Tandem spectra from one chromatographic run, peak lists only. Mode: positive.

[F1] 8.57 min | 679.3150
strong (>30%): 337.1026 365.1355
medium (5-30%): 283.2650 338.1067 339.1074 366.1383 367.1506
weak (<5%): 95.0876 104.9903 109.0796 113.0588 177.0951 203.0165 217.0800 242.8159 254.9608 264.2704 284.2651 296.2149 301.2149 313.1712 338.1582 341.3504 363.1335 365.1942 445.3680 473.8045 475.1601 507.8416 548.3264 557.8985 631.3176 637.2968 675.5558 676.6133 677.4781

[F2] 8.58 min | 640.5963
strong (>30%): 623.5096 624.5137
medium (5-30%): 91.0557 111.1284 117.0955 133.0852 173.1539 177.1088 213.1664 219.1709 226.0233 238.9923 253.3031 263.1920 273.1749 296.2594 323.2368 325.2525 332.8627 338.1124 341.0565 341.3466 341.3834 371.2250 385.3642 413.8582 423.3607 428.3671 465.3896 474.4322 577.4633 579.5197 617.3276 621.4874 625.5144 638.5127

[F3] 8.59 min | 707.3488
strong (>30%): 365.1348
medium (5-30%): 117.0870 124.0494 141.1082 142.0047 157.0999 159.1075 201.8707 233.1968 269.2651 283.2640 299.0586 299.2580 313.2169 338.1014 366.1375 367.1400 380.2599 395.3092 440.8352 447.2919 513.1201 523.8638 663.4503 704.4388 704.5740 704.7166 705.3515 705.4894 705.5693
weak (<5%): 337.1133

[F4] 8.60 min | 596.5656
strong (>30%): 579.4836 580.4863
medium (5-30%): 97.1010 117.0898 133.0862 141.1193 147.0747 161.1126 161.1353 177.1120 178.1125 184.1062 209.1158 233.1749 255.2316 262.1124 270.8563 293.1770 297.3122 309.1776 309.2111 327.2024 328.2013 338.1069 341.3397 342.3406 344.3656 370.8275 382.7765 385.3670 399.3648 410.3747 453.3000 535.3625 537.5177 581.4825

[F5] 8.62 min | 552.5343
strong (>30%): 535.4574 536.4579
medium (5-30%): 105.0718 133.0857 143.0920 163.1126 177.1119 239.1521 262.2637 272.1996 273.2208 283.1741 297.2629 337.1045 341.3415 385.3570 387.0989 435.3707 528.9890 537.4634 550.5027
weak (<5%): 96.9267 119.0798 151.9908 211.2345 213.1838 234.0903 243.1785 283.2599 295.1857 296.2285 332.1774 338.1080 355.0853 533.2116 537.4207

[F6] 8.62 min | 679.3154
strong (>30%): 337.1049 365.1345
medium (5-30%): 283.2640 338.1068 366.1408
weak (<5%): 105.0331 115.0804 123.0769 186.1189 188.7895 217.0185 219.0737 227.1946 237.0964 242.2214 266.8788 284.2723 285.2780 311.2914 336.1866 340.9353 341.2144 353.0612 367.1389 369.2288 371.0726 373.2168 383.1454 394.3581 429.4088 475.3724 484.3623 502.8755 539.4094 639.4871 676.6025

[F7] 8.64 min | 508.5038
strong (>30%): 491.4298 492.4301
medium (5-30%): 107.0663 133.0849 135.0940 167.1032 177.1104 178.1232 206.1105 209.0842 209.1143 217.0771 221.1393 222.1421 239.1453 240.1531 253.2893 261.8163 264.2639 282.2836 311.1721 341.3499 341.9788 342.3375 353.8499 385.3626 403.3742 404.3831 447.4053 457.3539 491.2657 491.3274 491.5258 493.4343 505.3622
weak (<5%): 465.3806

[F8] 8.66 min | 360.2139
strong (>30%): 105.0340 163.0753
medium (5-30%): 164.0797
weak (<5%): 89.1176 106.0364 132.0562 134.9994 155.0432 162.9567 165.0813 312.2220 344.2920

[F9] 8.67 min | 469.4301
strong (>30%): 123.9453 141.1224 197.0744 221.1002 261.1077 321.9333 337.1112 362.2550 404.8311 421.3603 437.3894 448.3690 449.4062 450.3880 450.4218 453.3551 453.3847 459.2802 467.3003 467.5301

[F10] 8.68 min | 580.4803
strong (>30%): 173.1543 269.7188 568.9346 569.4274 569.9285 571.4178 577.4471 577.9474 578.4485
medium (5-30%): 95.0856 115.1115 117.0887 174.1573 209.0727 214.1546 231.1929 260.2341 261.1990 267.1518 268.1602 272.1932 289.2388 298.7664 301.7259 337.1053 359.2828 359.7654 397.3749 536.5803 537.5735 543.4392 549.4070 571.9045 572.4089

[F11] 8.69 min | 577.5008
strong (>30%): 173.1540 337.1051 568.9335 569.4349 569.9324
medium (5-30%): 115.1119 116.1108 117.0915 214.1521 227.1983 231.1949 233.1769 241.2029 243.1770 261.1053 262.1106 269.7189 270.2143 272.1960 289.2323 298.7439 299.2429 338.1032 365.1385 386.2956 513.9084 560.5106 561.3790 570.4399 570.9191 571.4106 571.9099 572.4055 574.5361

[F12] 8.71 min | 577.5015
strong (>30%): 568.9315 569.4344
medium (5-30%): 115.1123 117.0906 173.1528 231.1936 233.1768 243.1763 261.1120 269.7230 270.2180 272.1953 289.2361 298.7461 301.2104 327.7676 328.2661 330.2358 337.1019 338.1123 347.2776 365.1393 366.1394 407.2993 543.3723 569.9333 570.4491 570.9332 571.4094 571.9121 572.4127 574.4744 575.9467
weak (<5%): 175.1334

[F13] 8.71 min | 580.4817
strong (>30%): 173.1526 568.9311 569.4338 571.4131 577.4422 577.9493 578.4492
medium (5-30%): 115.1115 118.0932 159.1376 194.1406 231.1957 243.1719 265.1401 267.1626 269.7157 270.2212 272.1930 327.7820 337.1013 475.3553 501.3342 569.9430 570.4352 571.9102 572.4198 572.8998 578.9564

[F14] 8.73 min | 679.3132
strong (>30%): 337.1047 365.1359
medium (5-30%): 261.1082 283.2649 338.1079 366.1378 367.1388 676.6068
weak (<5%): 115.0804 125.0902 135.1172 173.1221 175.1319 185.8912 189.1202 195.0948 232.2080 241.1890 244.1574 277.2088 296.2320 333.2079 339.1011 356.8636 368.1484 379.3223 399.7146 447.3256 477.3688 559.4306 592.4814 641.4497 659.6097 675.9848 677.4421 677.5950

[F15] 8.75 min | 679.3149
strong (>30%): 337.1041 365.1353
medium (5-30%): 283.2638 338.1042 366.1385 367.1467 592.4930
weak (<5%): 133.1047 172.9782 232.0898 261.1094 284.2144 311.2879 339.3284 361.7896 424.3149 663.6550 664.4492 677.4695

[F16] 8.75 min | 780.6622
strong (>30%): 365.1348 465.3691
medium (5-30%): 115.1088 118.1076 151.1096 166.1357 173.1536 187.8045 214.1545 217.1825 231.1946 263.2403 267.1225 269.7188 283.2647 305.1791 337.1035 338.1058 339.1011 350.3243 365.3382 366.1381 389.2496 463.3568 464.9049 466.3748 485.3036 515.3474 686.5353 772.0876 773.0856 773.5694 774.0808 778.6689

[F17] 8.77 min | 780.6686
strong (>30%): 365.1381 366.1367
medium (5-30%): 99.0800 115.1167 117.0916 133.0869 175.1340 183.0932 215.1071 217.1826 217.2177 231.1954 278.7204 279.2285 283.2646 284.2614 293.3030 299.2993 301.2149 313.1993 337.1021 385.8051 407.1708 419.3735 464.3668 465.3679 471.3191 520.6874 530.8956 546.3633 620.4191 675.4988 727.5370 774.5512 775.2573 778.6653

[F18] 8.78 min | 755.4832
strong (>30%): 337.1053
medium (5-30%): 96.9776 156.0897 177.1136 228.1867 233.1725 243.9264 281.2156 287.1248 289.2107 295.2540 305.2486 336.2304 337.2374 338.1040 339.1090 365.1563 405.3233 457.2796 471.8070 500.2750 516.4720 521.3864 530.4238 546.2471 568.4538 584.3160 591.4420 618.5091 666.4650 699.4533 735.6740 744.5668 747.5430 753.6117
weak (<5%): 441.2974

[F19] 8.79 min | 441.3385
strong (>30%): 141.1129 153.1230 173.1300 187.1484 217.0742 258.2446 281.2323 308.2679 357.3144 371.2412 375.9259 421.3507 425.3723 439.3458 439.5086

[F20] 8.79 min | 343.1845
strong (>30%): 163.0750
medium (5-30%): 105.0321 106.0355 137.0958 162.9247 163.1075 164.0762 181.0836 306.2081 309.2024 341.2637

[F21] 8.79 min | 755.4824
strong (>30%): 337.1047
medium (5-30%): 101.0591 135.0894 151.1194 174.0075 185.1329 208.1365 217.0771 243.1693 255.1577 292.2042 303.1886 336.0299 337.0257 338.1050 339.1090 340.1144 360.2823 365.1382 372.7560 411.3501 413.2840 441.3000 466.9737 481.4262 550.3302 746.9451 752.5092 752.6314 753.4094 753.5871
weak (<5%): 327.7495 337.9827 344.9230 426.7924 751.4623

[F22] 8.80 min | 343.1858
strong (>30%): 105.0328 163.0753
medium (5-30%): 106.0372 107.9673 155.1076 159.1150 164.0801 166.0793 166.9491 251.1022 299.0896 326.2610 327.2073 341.2652

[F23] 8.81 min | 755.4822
strong (>30%): 337.1039 338.1051
medium (5-30%): 134.0699 137.1308 169.0883 207.8756 215.1801 219.1297 231.2002 250.2114 268.9781 270.2547 292.1668 307.1135 317.2166 319.1993 329.2415 333.2050 334.2173 339.1128 354.8532 365.1276 412.3549 417.3118 442.2767 444.2861 497.2290 515.3386 562.5011 595.5249 618.5831 638.2962 638.9595 645.9647 694.9384 753.4943

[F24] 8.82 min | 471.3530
strong (>30%): 141.1129 171.1318 180.1431 192.1814 221.1328 229.9985 236.0903 245.1017 261.2248 267.2591 270.2449 292.1023 295.2883 337.0981 339.3183 364.0321 407.3515 468.3862 469.2021 469.2883 469.3529

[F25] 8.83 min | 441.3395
strong (>30%): 95.0469 109.0991 119.0885 128.9557 141.0916 161.1304 163.1076 191.1463 191.1793 203.1809 217.1914 219.1356 229.2001 231.2516 248.0898 251.2031 255.2118 265.2087 269.2358 274.9326 291.2669 315.1442 320.2623 339.2995 373.3437 380.3958 424.3642 425.3801 426.3796 439.3500 439.3863

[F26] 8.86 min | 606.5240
strong (>30%): 115.1101 117.0890 173.1517 233.1738 241.2137 255.2274 261.1084 268.1607 283.2578 289.2378 293.1474 298.2889 299.2891 311.2916 328.1816 337.1072 337.2631 365.1383 366.1479 518.1590 588.5469 597.9547 598.4577 598.9558 600.4284 604.3683
medium (5-30%): 207.0966 231.1957 267.1567 273.2209 278.7238 389.3674 473.8652 585.8215 604.5576 605.0028

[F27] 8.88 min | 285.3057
strong (>30%): 257.2472
medium (5-30%): 101.0627 105.0322 109.1022 117.0903 121.1019 123.0703 125.0969 129.1229 135.1196 139.1499 145.1209 158.9696 163.1489 169.1245 181.1613 187.1675 215.2034 219.2029 224.1173 233.1210 233.8927 243.8768 246.0802 248.8107 258.2448 259.0378 267.1681 269.2685 275.2565 276.2560 283.1128 283.1543

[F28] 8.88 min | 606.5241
strong (>30%): 117.0903 597.9554 598.4579
medium (5-30%): 165.0969 173.1520 206.1420 231.1579 231.1959 249.2092 269.7218 272.7151 289.2318 308.2191 365.1313 366.1333 385.8014 386.3105 388.2910 444.8354 447.3215 487.3269 598.9537 600.4284 600.9315 603.4041

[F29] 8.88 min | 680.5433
strong (>30%): 337.1057 365.1353 366.1367 663.4511 664.4607
medium (5-30%): 109.1087 131.0027 131.0846 163.1457 203.1611 231.0733 241.2169 251.0433 259.2458 261.1069 270.2155 283.2707 284.2674 298.7424 307.1018 327.0753 328.0838 338.1093 360.4447 383.1407 439.1999 440.2032 495.2646 496.2732 502.8803 629.4458 662.6184 665.4572 676.5952 677.5213 677.6232

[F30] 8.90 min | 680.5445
strong (>30%): 337.1053 365.1346 439.2002 663.4531 664.4573
medium (5-30%): 251.0461 261.1118 283.2575 307.1123 327.0778 328.0822 338.1043 339.1050 366.1384 367.1365 383.1394 384.1446 440.2073 495.2662 496.2655 607.3936 608.3993 665.4668 677.6193
weak (<5%): 105.0698 191.0198 279.1853 308.1107 341.8611 394.8557 416.3495 441.2019 497.2676 516.8607 662.6133 663.5729

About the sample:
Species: Homo sapiens
Acquired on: maXis
Study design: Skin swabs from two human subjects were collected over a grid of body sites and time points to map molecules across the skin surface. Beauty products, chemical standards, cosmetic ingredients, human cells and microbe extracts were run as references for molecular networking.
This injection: material: skin swab
Title: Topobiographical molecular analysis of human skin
